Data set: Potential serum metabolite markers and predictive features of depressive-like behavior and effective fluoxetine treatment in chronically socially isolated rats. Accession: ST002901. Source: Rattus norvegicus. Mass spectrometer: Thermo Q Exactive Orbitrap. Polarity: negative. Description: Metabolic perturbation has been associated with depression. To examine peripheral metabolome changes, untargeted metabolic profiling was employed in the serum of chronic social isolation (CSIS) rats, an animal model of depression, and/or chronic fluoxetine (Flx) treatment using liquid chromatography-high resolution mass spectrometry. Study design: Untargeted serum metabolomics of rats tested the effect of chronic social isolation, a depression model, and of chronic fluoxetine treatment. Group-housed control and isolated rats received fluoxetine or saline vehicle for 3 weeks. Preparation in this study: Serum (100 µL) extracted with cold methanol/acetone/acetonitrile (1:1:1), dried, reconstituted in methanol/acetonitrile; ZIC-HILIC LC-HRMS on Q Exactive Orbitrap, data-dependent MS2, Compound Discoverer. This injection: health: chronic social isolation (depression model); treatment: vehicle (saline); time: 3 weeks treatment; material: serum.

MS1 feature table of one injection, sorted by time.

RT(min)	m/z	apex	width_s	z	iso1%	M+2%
1.01	241.1448	1.4e5	21	-	-	-
1.01	253.1447	1.3e5	13	-	-	-
1.01	139.1140	1.2e5	13	-	-	-
1.01	477.3232	1.1e5	24	-	-	-
1.01	128.0366	1.1e5	17	-	-	-
1.01	395.2444	1.1e5	31	-	-	-
1.01	161.0243	1.1e5	17	-	-	-
1.01	155.0725	1.0e5	27	-	-	-
1.01	141.0934	9.3e4	27	-	-	-
1.01	167.1086	8.9e4	20	-	-	-
1.01	193.0873	7.8e4	7	-	-	-
1.01	117.0206	6.7e4	20	-	-	-
1.01	151.0524	6.5e4	10	-	-	-
1.07	103.0409	5.2e5	31	-	-	-
1.07	87.0093	4.5e5	17	-	-	-
1.07	291.0662	4.3e5	10	-	-	-
1.07	126.9372	3.5e5	17	-	-	-
1.07	66.0097	3.4e5	10	-	-	-
1.07	885.5498	3.3e5	10	1	46	-
1.07	116.9085	2.7e5	17	-	-	-
1.07	118.9054	2.6e5	17	-	-	-
1.07	128.9343	2.3e5	17	-	-	-
1.07	201.8027	1.5e5	10	-	-	-
1.07	857.5185	1.3e5	10	-	-	-
1.07	175.0620	1.3e5	10	-	-	-
1.07	135.9721	1.2e5	13	-	-	-
1.13	96.0099	2.9e5	17	-	-	-
1.13	119.9483	4.6e4	10	-	-	-
1.13	204.1246	3.0e4	14	-	-	-
1.13	132.9014	1.6e4	14	-	-	-
1.13	133.9930	1.6e4	17	-	-	-
1.13	161.9146	1.4e4	17	-	-	-
1.18	218.1038	3.5e5	24	1	11	-
1.18	146.9671	9.6e4	17	-	-	-
1.18	254.0802	5.3e4	14	-	-	-
1.18	61.9893	3.2e4	17	-	-	-
1.18	430.1273	3.2e4	14	-	-	-
1.18	117.9301	2.0e4	17	-	-	-
1.24	121.0308	2.5e5	14	-	-	-
1.24	183.1033	2.4e5	17	-	-	-
1.24	261.0437	2.4e5	14	-	-	-
1.24	185.0827	1.9e5	11	-	-	-
1.24	172.0414	1.0e5	21	-	-	-
1.24	221.0127	9.1e4	14	-	-	-
1.24	281.0989	8.8e4	21	-	-	-
1.24	372.2027	5.4e4	10	-	-	-
1.24	447.1175	2.8e4	14	-	-	-
1.30	195.0305	3.6e5	10	-	-	-
1.30	299.2590	2.1e5	10	-	-	-
1.30	171.0673	2.1e5	14	-	-	-
1.30	215.1295	1.7e5	14	-	-	-
1.30	137.0984	1.6e5	11	-	-	-
1.30	281.0125	1.6e5	14	-	-	-
1.30	63.9925	2.9e4	21	-	-	-
1.30	141.9249	2.0e4	17	-	-	-
1.30	126.9064	1.4e4	17	-	-	-
1.30	156.9975	1.4e4	14	-	-	-
1.36	233.0126	3.4e5	17	-	-	-
1.36	153.0568	3.3e5	14	-	-	-
1.36	163.0412	2.8e5	23	-	-	-
1.36	225.1138	2.1e5	14	-	-	-
1.36	223.0981	1.5e5	14	-	-	-
1.36	227.1294	1.1e5	14	-	-	-
1.36	173.1191	1.0e5	24	-	-	-
1.36	122.0261	9.9e4	17	-	-	-
1.36	251.0929	8.4e4	23	-	-	-
1.36	430.2080	8.1e4	10	-	-	-
1.36	204.0305	7.7e4	14	-	-	-
1.36	269.1395	5.9e4	14	-	-	-
1.36	237.1136	4.4e4	10	-	-	-
1.36	267.1240	3.6e4	14	-	-	-
1.36	391.2126	3.1e4	14	-	-	-
1.41	143.0724	4.9e5	10	-	-	-
1.41	351.2176	2.6e5	17	1	21	-
1.41	235.0284	2.2e5	14	-	-	-
1.41	199.0983	1.9e5	10	-	-	-
1.41	125.9301	1.6e5	36	-	-	-
1.41	215.0931	1.1e5	20	-	-	-
1.41	243.1238	1.0e5	10	-	-	-
1.41	125.0984	8.3e4	14	-	-	-
1.41	197.0826	6.9e4	10	-	-	-
1.41	194.0828	6.2e4	10	-	-	-
1.41	231.9319	6.1e4	10	-	-	-
1.41	271.1550	5.7e4	14	-	-	-
1.41	193.0877	5.1e4	21	-	-	-
1.41	239.1293	4.2e4	14	-	-	-
1.41	285.1705	4.0e4	10	-	-	-
1.41	353.2332	3.2e4	14	-	-	-
1.47	307.1948	2.3e5	10	-	-	-
1.52	144.0677	4.8e5	13	-	-	-
1.52	161.0829	4.3e5	16	-	-	-
1.52	121.0308	2.4e5	23	-	-	-
1.58	195.8117	3.9e5	13	-	-	-
1.58	156.0677	3.2e5	16	-	-	-
1.58	157.0515	3.1e5	13	-	-	-
1.58	199.8057	2.0e5	13	-	-	-
1.58	79.9546	1.7e5	13	-	-	-
1.63	126.9372	3.7e5	35	-	-	-
1.63	162.8949	2.8e5	26	-	-	-
1.63	160.8979	2.5e5	19	-	-	-
